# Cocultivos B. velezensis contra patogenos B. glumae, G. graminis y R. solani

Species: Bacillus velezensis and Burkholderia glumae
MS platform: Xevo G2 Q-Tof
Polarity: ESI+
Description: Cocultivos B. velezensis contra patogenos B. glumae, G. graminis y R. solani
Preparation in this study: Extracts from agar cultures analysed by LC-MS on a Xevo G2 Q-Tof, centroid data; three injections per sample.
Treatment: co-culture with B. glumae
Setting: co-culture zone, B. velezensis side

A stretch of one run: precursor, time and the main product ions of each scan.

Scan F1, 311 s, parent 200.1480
> 105.073 100
> 103.057 44
> 108.085 36
> 106.077 10
> 94.068 5
> 104.060 4
> 118.062 4
> 107.072 4
> 128.070 4
> 109.087 3
> 152.066 3
> 91.054 3
> 158.971 3
> 93.061 3
> 96.081 3
> 102.050 2
> 171.105 2
> 129.997 2

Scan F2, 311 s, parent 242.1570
> 105.073 100
> 103.057 32
> 77.042 20
> 79.057 19
> 106.076 10
> 108.084 8
> 200.147 6
> 104.062 3
> 96.083 2

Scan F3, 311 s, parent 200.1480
> 105.073 100
> 103.058 37
> 108.084 34
> 79.055 27
> 77.041 21
> 94.067 11
> 106.079 7
> 91.056 5
> 104.061 4
> 96.082 3
> 107.077 3
> 184.115 3
> 109.087 2
> 93.065 2
> 200.152 2

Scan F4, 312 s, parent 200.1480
> 105.074 100
> 103.057 80
> 108.084 45
> 109.087 12
> 184.114 10
> 106.075 10
> 104.065 7
> 79.059 6
> 94.070 6
> 93.062 5
> 130.066 5
> 118.068 5
> 140.953 4
> 122.062 4
> 139.048 3
> 128.067 3
> 102.040 3
> 110.068 3

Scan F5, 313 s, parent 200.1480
> 105.073 100
> 103.058 31
> 108.082 23
> 77.042 17
> 79.057 15
> 106.076 11
> 94.071 7
> 92.058 4
> 93.062 3
> 144.081 3
> 109.087 2
> 140.968 2

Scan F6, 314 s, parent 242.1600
> 105.073 100
> 103.057 26
> 77.041 16
> 79.058 16
> 108.084 8
> 106.076 8
> 200.149 5
> 96.084 2

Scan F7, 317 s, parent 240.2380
> 105.073 100
> 103.057 22
> 79.054 20
> 200.148 13
> 77.043 12
> 108.084 6
> 108.074 3
> 199.149 3
> 105.111 3

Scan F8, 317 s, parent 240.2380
> 105.072 100
> 103.057 28
> 200.151 14
> 79.057 13
> 77.044 9
> 108.085 7
> 106.078 6
> 104.061 5
> 115.061 5
> 93.059 4
> 96.084 3
> 91.057 2
> 172.110 2
> 94.069 2
> 201.155 2
> 218.104 2
> 132.085 2

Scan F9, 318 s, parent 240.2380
> 105.073 100
> 103.057 46
> 77.042 18
> 79.056 12
> 81.959 9
> 106.076 6
> 104.060 4
> 108.082 4
> 96.082 3
> 154.069 3
> 127.061 3
> 160.122 3
> 167.078 3
> 144.056 3
> 153.066 3
> 158.070 2
> 151.027 2
> 190.028 2

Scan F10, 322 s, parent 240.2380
> 105.073 100
> 103.057 35
> 136.030 14
> 129.072 13
> 143.096 11
> 79.057 8
> 117.072 7
> 210.997 7
> 200.139 7
> 197.052 7
> 184.109 7
> 80.059 6
> 214.157 6
> 226.017 6
> 106.072 5
> 127.059 5
> 109.088 5
> 94.066 5

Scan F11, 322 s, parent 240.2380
> 105.073 100
> 154.069 28
> 103.056 22
> 127.053 16
> 91.058 14
> 77.042 13
> 206.060 12
> 167.075 11
> 106.076 9
> 153.059 8
> 174.102 6
> 140.957 6
> 158.097 6
> 204.058 6
> 142.078 5
> 156.965 5
> 180.085 5
> 205.067 5

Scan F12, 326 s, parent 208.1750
> 96.084 100
> 166.162 35
> 108.084 21
> 94.068 21
> 110.099 17
> 80.053 16
> 81.060 15
> 95.076 11
> 97.087 10
> 138.095 8
> 79.057 4
> 167.166 4
> 194.097 4
> 77.043 3
> 122.065 3
> 111.103 3

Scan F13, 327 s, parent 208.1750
> 96.084 100
> 166.162 30
> 108.084 24
> 80.052 17
> 94.067 17
> 110.100 15
> 81.060 9
> 95.075 6
> 138.094 4
> 79.057 4
> 167.166 4
> 97.087 3
> 194.101 3
> 109.090 3
> 77.041 2
> 193.094 2

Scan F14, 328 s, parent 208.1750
> 96.083 100
> 166.163 25
> 110.099 21
> 108.084 20
> 94.068 16
> 80.052 16
> 138.095 11
> 81.060 8
> 122.064 5
> 97.085 5
> 95.077 4
> 78.986 4
> 167.164 4
> 111.104 3
> 109.087 3
> 102.037 3
> 79.055 3
> 77.041 2

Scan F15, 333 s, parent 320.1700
> 170.100 100
> 167.997 81
> 171.107 79
> 184.118 32
> 103.057 27
> 156.085 26
> 157.093 19
> 172.113 19
> 91.057 17
> 228.102 14
> 135.019 10
> 183.107 9
> 157.081 8
> 182.102 8
> 259.140 7
> 168.087 6
> 124.026 6
> 229.107 6

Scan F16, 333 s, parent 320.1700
> 170.099 100
> 171.107 74
> 167.998 37
> 103.057 33
> 172.113 24
> 156.083 21
> 91.057 19
> 157.091 12
> 228.104 11
> 184.113 10
> 182.098 9
> 155.076 9
> 183.107 8
> 168.080 7
> 124.024 5
> 185.120 5
> 135.016 5
> 129.071 4

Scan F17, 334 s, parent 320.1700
> 170.101 100
> 171.108 76
> 156.084 38
> 103.057 33
> 157.089 22
> 172.113 22
> 184.117 21
> 158.078 15
> 228.105 11
> 168.086 10
> 91.055 10
> 135.018 9
> 115.061 8
> 167.998 8
> 131.046 7
> 210.093 7
> 107.054 6
> 128.060 6

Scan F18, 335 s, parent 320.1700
> 171.107 100
> 170.100 96
> 91.057 32
> 156.086 29
> 172.114 28
> 103.056 25
> 157.090 22
> 184.115 22
> 228.103 19
> 183.104 9
> 167.997 8
> 168.086 7
> 136.027 6
> 181.091 6
> 79.056 6
> 129.073 5
> 182.099 5
> 107.050 5

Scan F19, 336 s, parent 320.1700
> 170.100 100
> 171.109 66
> 103.056 37
> 172.114 31
> 156.084 25
> 157.091 24
> 184.116 23
> 91.055 22
> 182.096 15
> 183.106 10
> 185.119 8
> 167.998 7
> 79.054 7
> 259.142 6
> 228.106 6
> 107.051 5
> 229.108 5
> 155.086 5

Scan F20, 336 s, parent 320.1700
> 170.099 100
> 171.106 74
> 103.057 32
> 156.084 30
> 91.057 28
> 157.093 17
> 184.119 15
> 228.104 12
> 172.119 12
> 172.109 10
> 320.168 9
> 259.135 8
> 172.100 8
> 77.042 7
> 214.086 7
> 168.086 7
> 184.106 6
> 167.994 6

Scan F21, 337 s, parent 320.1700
> 170.100 100
> 171.108 86
> 156.084 27
> 184.112 26
> 172.116 25
> 103.058 24
> 157.088 16
> 91.057 14
> 182.101 11
> 228.108 8
> 274.171 7
> 105.073 7
> 128.067 7
> 259.136 6
> 172.101 6
> 79.062 5
> 155.086 5
> 168.085 5

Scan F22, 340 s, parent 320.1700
> 170.100 100
> 171.106 94
> 172.115 34
> 91.056 25
> 156.083 24
> 184.116 19
> 103.057 17
> 157.092 15
> 228.106 14
> 168.084 12
> 128.063 12
> 183.107 9
> 182.100 7
> 79.060 7
> 105.073 6
> 274.154 6
> 115.056 6
> 259.139 6

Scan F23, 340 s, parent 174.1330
> 91.057 100
> 144.084 94
> 117.061 83
> 118.068 75
> 130.068 61
> 115.056 37
> 158.100 35
> 143.075 30
> 131.075 26
> 132.083 23
> 106.069 19
> 119.074 17
> 145.089 17
> 93.059 16
> 116.057 14
> 168.084 13
> 77.041 12
> 89.041 10

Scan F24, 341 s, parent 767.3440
> 767.347 100
> 186.083 4
> 331.179 3
> 127.045 3
> 221.163 2
> 215.088 2
> 765.432 2
> 142.065 2
> 555.335 2
> 464.284 2
> 751.748 2
> 259.112 1
> 692.430 1
> 765.396 1
> 419.251 1
> 435.226 1
> 111.046 1
> 381.165 1

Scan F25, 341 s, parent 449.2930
> 449.291 100
> 331.220 11
> 315.189 6
> 337.168 4
> 158.099 2
> 174.131 2
> 332.223 2
> 215.090 2
> 156.077 2
> 316.194 2
> 127.041 1
> 199.097 1
> 338.171 1
> 186.091 1
> 171.069 1
> 377.194 1
> 111.045 1
> 301.172 1

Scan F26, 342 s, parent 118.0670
> 91.058 100
> 89.041 70
> 90.048 44
> 118.068 43
> 77.042 18
> 65.040 6
> 93.056 6
> 63.026 6
> 88.033 6
> 82.030 6
> 78.044 5
> 78.037 3
> 92.059 3
> 77.002 3
> 96.040 3
> 93.074 3
> 83.043 3
> 74.018 3

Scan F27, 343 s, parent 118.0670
> 91.057 100
> 89.042 85
> 90.048 46
> 118.067 29
> 77.041 18
> 92.061 15
> 76.030 12
> 65.041 11
> 115.058 7
> 63.028 4
> 88.033 4
> 75.028 4
> 74.018 4
> 87.023 3
> 116.051 3
> 103.077 3
> 106.027 3
> 60.001 3

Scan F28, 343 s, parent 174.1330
> 91.057 100
> 117.061 91
> 118.068 80
> 144.084 77
> 130.068 71
> 158.100 41
> 115.056 36
> 143.076 32
> 131.075 26
> 106.068 23
> 93.060 22
> 132.084 22
> 119.075 20
> 168.084 18
> 128.061 17
> 77.041 15
> 145.090 14
> 116.057 14

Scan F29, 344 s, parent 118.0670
> 91.058 100
> 89.041 75
> 90.047 53
> 118.069 27
> 92.060 10
> 77.042 8
> 91.112 7
> 65.039 6
> 111.024 6
> 102.047 5
> 88.034 5
> 100.032 5
> 87.025 5
> 116.061 3
> 82.029 3
> 101.040 3
> 72.902 3
> 78.043 3

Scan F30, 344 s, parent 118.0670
> 91.057 100
> 89.042 82
> 90.049 46
> 118.069 26
> 77.041 20
> 65.041 7
> 92.061 7
> 74.017 5
> 87.023 4
> 91.117 4
> 90.073 4
> 75.025 4
> 99.024 4
> 78.033 4
> 78.043 3
> 101.040 3
> 116.054 3
> 66.049 3

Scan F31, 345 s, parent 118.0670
> 91.058 100
> 89.041 81
> 90.050 28
> 118.068 16
> 77.044 8
> 92.061 6
> 75.026 5
> 115.057 4
> 78.037 3
> 93.063 3
> 94.030 3
> 101.039 3
> 87.028 2
> 111.029 2
> 116.051 2
> 88.035 2

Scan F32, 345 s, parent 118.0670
> 91.056 100
> 89.041 91
> 90.047 49
> 77.041 22
> 118.067 20
> 65.044 14
> 92.056 11
> 87.027 7
> 104.055 6
> 103.061 6
> 78.041 5
> 101.040 5
> 110.047 4
> 63.024 4
> 76.032 3
> 110.015 3
> 115.056 3
> 79.009 2

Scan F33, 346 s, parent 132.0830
> 117.061 100
> 90.050 56
> 89.041 38
> 106.070 29
> 118.068 26
> 132.083 25
> 91.057 23
> 77.041 22
> 93.059 14
> 130.069 13
> 115.062 13
> 103.056 13
> 104.067 10
> 94.069 8
> 92.029 7
> 115.054 7
> 119.077 6
> 79.058 5

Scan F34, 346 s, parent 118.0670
> 91.056 100
> 89.043 82
> 90.048 44
> 118.070 21
> 77.040 13
> 92.052 9
> 99.025 9
> 100.034 8
> 103.059 5
> 92.060 4
> 92.062 4
> 115.060 4
> 75.025 4
> 116.051 3
> 75.015 3
> 91.122 3
> 80.062 2
> 91.951 2

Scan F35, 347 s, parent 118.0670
> 91.058 100
> 89.041 92
> 90.048 30
> 118.070 23
> 88.031 10
> 77.043 9
> 92.059 5
> 65.041 5
> 111.030 5
> 78.050 5
> 100.033 3
> 75.030 3
> 62.020 3
> 103.060 2
> 104.053 2
> 81.025 2
> 93.054 2
> 93.063 2

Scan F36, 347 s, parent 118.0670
> 89.043 100
> 91.057 99
> 77.041 43
> 90.050 37
> 118.068 27
> 74.018 6
> 94.028 5
> 93.043 4
> 71.035 4
> 93.059 3
> 81.026 3
> 83.046 3
> 65.040 3
> 92.057 3
> 98.018 3
> 104.051 3

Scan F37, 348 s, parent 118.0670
> 91.056 100
> 90.047 76
> 89.042 61
> 77.041 32
> 118.070 21
> 90.110 12
> 65.041 11
> 90.058 10
> 76.033 10
> 78.045 9
> 100.030 6
> 94.059 6
> 62.019 5
> 64.033 5
> 72.080 5
> 75.026 5
> 92.060 5
> 101.041 5

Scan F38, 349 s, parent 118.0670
> 89.044 100
> 91.057 58
> 90.046 37
> 77.042 35
> 92.057 31
> 78.038 7
> 95.037 6
> 75.025 6
> 118.068 5
> 104.055 5
> 115.062 5
> 79.056 5
> 100.029 4
> 67.058 4
> 61.011 4
> 65.042 4
> 70.037 4
> 74.020 4

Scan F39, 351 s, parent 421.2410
> 146.986 100
> 221.061 61
> 321.154 33
> 141.090 19
> 110.993 16
> 181.098 16
> 147.990 9
> 236.144 8
> 421.235 8
> 299.866 8
> 277.195 7
> 224.151 7
> 241.188 6
> 105.064 6
> 322.141 5
> 265.183 5
> 149.008 5
> 157.066 5

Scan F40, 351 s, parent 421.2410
> 146.985 100
> 221.058 52
> 321.151 42
> 172.110 10
> 174.135 8
> 203.049 6
> 322.150 6
> 377.211 6
> 214.161 5
> 253.148 5
> 157.099 5
> 147.989 4
> 164.989 4
> 222.058 3
> 353.180 3
> 186.137 3
> 119.089 3
> 105.069 3

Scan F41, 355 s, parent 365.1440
> 233.947 100
> 294.930 50
> 260.967 36
> 280.194 32
> 245.971 31
> 128.064 28
> 274.984 25
> 147.053 23
> 273.977 22
> 91.053 20
> 235.940 19
> 277.975 19
> 309.951 19
> 295.943 19
> 334.160 19
> 231.971 18
> 240.023 17
> 250.167 16

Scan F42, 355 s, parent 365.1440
> 296.921 100
> 198.977 99
> 233.954 76
> 247.966 68
> 240.028 62
> 93.074 60
> 235.940 60
> 274.980 59
> 80.062 55
> 162.010 55
> 174.135 55
> 161.004 45
> 233.944 43
> 228.028 40
> 242.013 39
> 154.093 37
> 70.031 35
> 166.089 35

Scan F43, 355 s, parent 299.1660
> 184.082 100
> 115.059 55
> 272.279 29
> 171.103 20
> 92.054 20
> 131.100 17
> 182.108 17
> 255.127 16
> 169.093 15
> 170.058 15
> 182.068 14
> 196.112 14
> 143.052 13
> 198.124 13
> 168.081 12
> 185.129 11
> 155.073 11
> 181.094 11

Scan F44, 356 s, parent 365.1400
> 264.127 100
> 235.950 89
> 233.947 68
> 289.832 55
> 298.224 45
> 147.121 44
> 257.142 38
> 270.246 38
> 246.044 36
> 135.026 34
> 115.061 28
> 161.004 27
> 275.980 27
> 174.130 27
> 188.027 24
> 106.072 23
> 165.980 23
> 213.938 23

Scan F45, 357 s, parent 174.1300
> 144.085 100
> 91.058 78
> 117.061 76
> 130.068 75
> 118.067 63
> 158.102 53
> 131.074 31
> 143.078 24
> 145.091 24
> 132.086 23
> 89.043 19
> 106.069 19
> 115.058 18
> 128.057 16
> 127.059 13
> 104.056 12
> 159.107 12
> 93.060 11

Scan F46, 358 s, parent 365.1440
> 105.037 100
> 83.090 62
> 365.141 51
> 149.113 48
> 162.076 41
> 105.072 39
> 154.075 38
> 260.975 37
> 182.109 34
> 154.118 30
> 107.092 29
> 234.074 27
> 174.130 25
> 151.100 25
> 133.099 22
> 347.254 21
> 173.115 20
> 164.988 17

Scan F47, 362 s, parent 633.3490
> 633.349 100
> 186.089 6
> 156.077 5
> 127.038 4
> 142.063 4
> 199.098 4
> 111.044 3
> 155.074 3
> 287.154 3
> 200.104 3
> 303.152 2
> 215.093 2
> 126.066 2
> 214.787 2
> 170.087 1
> 112.054 1
> 287.140 1
> 125.935 1

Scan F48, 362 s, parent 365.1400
> 201.014 100
> 92.048 83
> 163.087 77
> 91.057 74
> 108.088 73
> 105.035 70
> 304.140 61
> 174.139 53
> 132.086 49
> 141.085 49
> 167.075 49
> 106.038 47
> 157.104 46
> 295.157 44
> 81.070 43
> 149.034 41
> 152.060 41
> 95.050 40

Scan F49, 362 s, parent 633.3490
> 633.349 100
> 199.099 5
> 287.157 4
> 127.038 3
> 111.046 3
> 156.080 3
> 303.140 2
> 259.121 2
> 186.096 2
> 530.284 2
> 112.049 2
> 304.141 1
> 155.072 1
> 170.098 1
> 331.182 1
> 162.052 1
> 171.063 1
> 215.091 1

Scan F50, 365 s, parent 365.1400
> 244.054 100
> 153.020 88
> 115.061 81
> 207.083 66
> 143.085 65
> 131.095 51
> 171.069 48
> 245.157 44
> 171.122 40
> 365.145 40
> 113.021 36
> 128.066 33
> 162.061 31
> 215.188 31
> 156.093 30
> 310.143 30
> 105.033 29
> 116.069 29

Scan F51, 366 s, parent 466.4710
> 448.455 100
> 84.085 19
> 112.079 18
> 100.078 17
> 130.093 17
> 449.465 16
> 347.820 16
> 126.096 14
> 97.107 13
> 81.072 10
> 138.100 10
> 418.461 10
> 110.081 10
> 224.114 10
> 91.059 10
> 112.116 9
> 88.082 9
> 83.089 9

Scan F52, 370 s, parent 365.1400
> 365.145 100
> 128.066 93
> 170.110 81
> 266.190 74
> 284.994 74
> 156.986 73
> 105.039 71
> 204.968 66
> 155.085 64
> 179.092 63
> 209.882 63
> 305.207 60
> 139.974 59
> 177.166 59
> 198.940 52
> 335.118 51
> 158.126 44
> 267.217 44

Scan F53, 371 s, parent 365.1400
> 140.975 100
> 128.062 82
> 157.099 61
> 168.084 58
> 167.087 48
> 207.966 46
> 318.195 44
> 156.099 42
> 224.028 41
> 201.161 39
> 194.074 37
> 164.983 36
> 117.073 34
> 154.073 32
> 158.106 32
> 135.117 31
> 197.108 30
> 171.084 30

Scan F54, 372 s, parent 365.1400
> 140.076 100
> 91.057 77
> 105.040 49
> 261.972 47
> 325.224 47
> 240.023 46
> 77.041 43
> 181.105 42
> 128.060 38
> 95.092 32
> 81.074 31
> 193.117 31
> 177.109 27
> 145.091 25
> 130.088 24
> 92.058 24
> 281.854 24
> 136.040 23

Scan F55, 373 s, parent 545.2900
> 111.044 100
> 174.131 88
> 127.038 88
> 156.075 85
> 376.063 66
> 240.240 64
> 136.055 47
> 224.049 44
> 392.101 43
> 416.064 43
> 151.079 41
> 215.099 41
> 377.079 40
> 306.981 37
> 336.169 36
> 311.056 35
> 199.093 34
> 425.208 34

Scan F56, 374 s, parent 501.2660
> 501.270 100
> 433.142 12
> 397.213 10
> 396.224 7
> 142.066 6
> 387.275 5
> 229.969 5
> 130.065 5
> 144.084 4
> 164.143 4
> 286.847 4
> 484.026 4
> 367.148 4
> 257.726 3
> 396.207 3
> 68.025 3
> 186.133 3
> 219.093 3

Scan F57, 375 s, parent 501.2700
> 501.268 100
> 305.148 10
> 173.075 10
> 397.220 5
> 119.088 5
> 397.196 5
> 331.257 4
> 83.016 4
> 237.934 4
> 293.161 4
> 292.136 3
> 324.140 3
> 377.109 3
> 211.114 3
> 324.157 3
> 325.168 3
> 109.100 3
> 132.087 2

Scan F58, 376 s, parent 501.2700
> 501.271 100
> 280.697 21
> 142.064 20
> 171.066 19
> 305.141 16
> 116.064 16
> 222.073 16
> 498.918 13
> 136.064 12
> 135.084 10
> 338.118 9
> 218.952 9
> 307.131 9
> 397.221 9
> 84.085 9
> 493.975 9
> 159.105 8
> 124.029 8

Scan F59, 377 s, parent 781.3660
> 781.365 100
> 184.079 17
> 531.239 3
> 568.049 3
> 721.356 2
> 185.082 2
> 214.167 2
> 86.103 1
> 244.178 1
> 650.302 1
> 145.119 1
> 631.148 1
> 762.506 1
> 124.999 1
> 342.179 1
> 709.517 1
> 432.403 1
> 181.102 1

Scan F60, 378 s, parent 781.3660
> 781.365 100
> 184.076 19
> 125.004 2
> 86.100 1
> 587.529 1
> 628.150 1
> 208.092 1
> 440.256 1
> 199.139 1
> 227.082 1
> 516.196 1
> 535.609 1
> 387.319 1
> 543.063 1
> 630.413 1
> 600.725 1
> 770.048 1
> 122.101 1

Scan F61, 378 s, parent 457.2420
> 457.244 100
> 174.149 20
> 337.137 14
> 98.038 14
> 353.186 12
> 309.126 11
> 145.187 9
> 67.969 8
> 94.031 8
> 175.131 8
> 207.113 8
> 406.113 8
> 214.164 7
> 132.082 7
> 133.091 7
> 453.300 7
> 81.075 6
> 277.082 6

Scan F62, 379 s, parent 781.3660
> 781.361 100
> 184.077 11
> 239.151 3
> 251.169 2
> 636.235 2
> 86.099 2
> 634.992 1
> 98.986 1
> 174.127 1
> 650.270 1
> 470.327 1
> 594.910 1
> 133.086 1
> 485.204 1
> 537.330 1
> 239.131 1
> 664.304 1
> 531.251 1

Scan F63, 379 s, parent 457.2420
> 457.243 100
> 162.056 88
> 261.118 74
> 352.173 73
> 304.252 68
> 277.116 45
> 105.076 44
> 174.133 43
> 98.033 41
> 116.056 41
> 324.161 40
> 147.092 40
> 283.162 37
> 353.178 37
> 263.115 36
> 296.314 35
> 291.133 34
> 300.189 33

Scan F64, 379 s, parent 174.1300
> 144.084 100
> 91.057 65
> 158.102 52
> 117.057 43
> 93.065 24
> 130.069 21
> 127.057 20
> 145.092 19
> 128.059 18
> 132.085 16
> 146.088 13
> 90.053 13
> 143.085 13
> 77.041 12
> 130.062 11
> 130.076 10
> 118.073 9
> 156.087 9

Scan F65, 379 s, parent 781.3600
> 781.364 100
> 184.075 15
> 125.002 6
> 185.077 4
> 438.191 3
> 624.813 3
> 421.246 2
> 707.321 2
> 281.141 2
> 502.027 1
> 397.206 1
> 618.471 1
> 115.057 1
> 414.166 1
> 486.274 1
> 260.118 1
> 276.160 1
> 386.019 1

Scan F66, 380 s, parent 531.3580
> 531.357 100
> 136.063 24
> 187.048 3
> 215.160 2
> 311.189 2
> 331.177 2
> 474.815 2
> 305.156 2
> 230.115 2
> 174.126 2
> 348.022 1
> 402.064 1
> 113.080 1
> 212.152 1
> 94.072 1
> 145.104 1
> 369.046 1
> 474.372 1

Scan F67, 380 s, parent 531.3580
> 531.360 100
> 136.065 21
> 331.184 5
> 205.102 4
> 323.148 4
> 112.083 3
> 474.818 3
> 230.111 2
> 204.185 2
> 372.231 2
> 338.078 2
> 138.059 2
> 421.961 2
> 365.096 1
> 410.162 1
> 338.685 1
> 95.089 1
> 442.692 1

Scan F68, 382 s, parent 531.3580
> 531.361 100
> 136.065 47
> 474.798 29
> 261.135 9
> 360.203 9
> 95.112 9
> 456.800 8
> 164.124 7
> 112.085 7
> 136.116 7
> 213.124 7
> 331.179 7
> 132.083 7
> 67.043 5
> 525.300 5
> 204.143 5
> 290.141 5
> 166.051 4

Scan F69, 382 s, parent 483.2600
> 448.442 100
> 156.080 91
> 127.039 78
> 111.043 75
> 467.468 47
> 175.133 39
> 253.153 36
> 340.081 36
> 223.156 35
> 395.225 34
> 186.087 33
> 136.057 32
> 142.063 31
> 413.157 31
> 112.054 29
> 297.703 27
> 448.463 27
> 420.118 24

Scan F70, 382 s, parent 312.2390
> 254.195 100
> 198.133 87
> 212.146 30
> 135.043 24
> 196.114 21
> 312.239 20
> 158.095 18
> 224.145 17
> 161.097 15
> 92.030 15
> 255.200 14
> 211.880 14
> 197.128 14
> 170.101 13
> 146.099 12
> 184.115 12
> 184.104 11
> 91.055 10

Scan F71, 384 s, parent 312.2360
> 254.196 100
> 198.129 96
> 212.143 61
> 197.124 51
> 196.117 26
> 312.241 25
> 131.076 22
> 224.149 21
> 255.194 19
> 144.082 17
> 199.136 16
> 91.058 15
> 170.100 15
> 211.877 12
> 214.157 12
> 182.107 10
> 146.101 10
> 213.155 10

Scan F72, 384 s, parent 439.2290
> 439.225 100
> 155.058 11
> 155.071 9
> 174.131 7
> 327.101 5
> 160.122 4
> 226.820 4
> 136.029 4
> 177.107 4
> 172.067 3
> 372.664 3
> 182.101 3
> 381.288 3
> 137.104 3
> 227.075 3
> 121.090 3
> 222.146 3
> 181.996 3

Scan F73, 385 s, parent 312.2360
> 254.196 100
> 198.132 59
> 212.144 45
> 312.236 38
> 196.116 24
> 131.074 22
> 170.101 20
> 224.143 19
> 158.100 17
> 197.119 17
> 146.101 15
> 143.070 15
> 255.188 14
> 106.071 10
> 135.042 10
> 91.058 10
> 182.100 10
> 183.105 10

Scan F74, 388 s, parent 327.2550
> 209.877 100
> 227.886 62
> 210.883 21
> 158.097 17
> 228.888 15
> 131.081 14
> 103.056 10
> 123.009 9
> 102.093 7
> 230.137 7
> 229.882 6
> 325.171 6
> 213.088 6
> 198.132 5
> 96.093 5
> 106.979 5
> 152.065 5
> 200.142 5
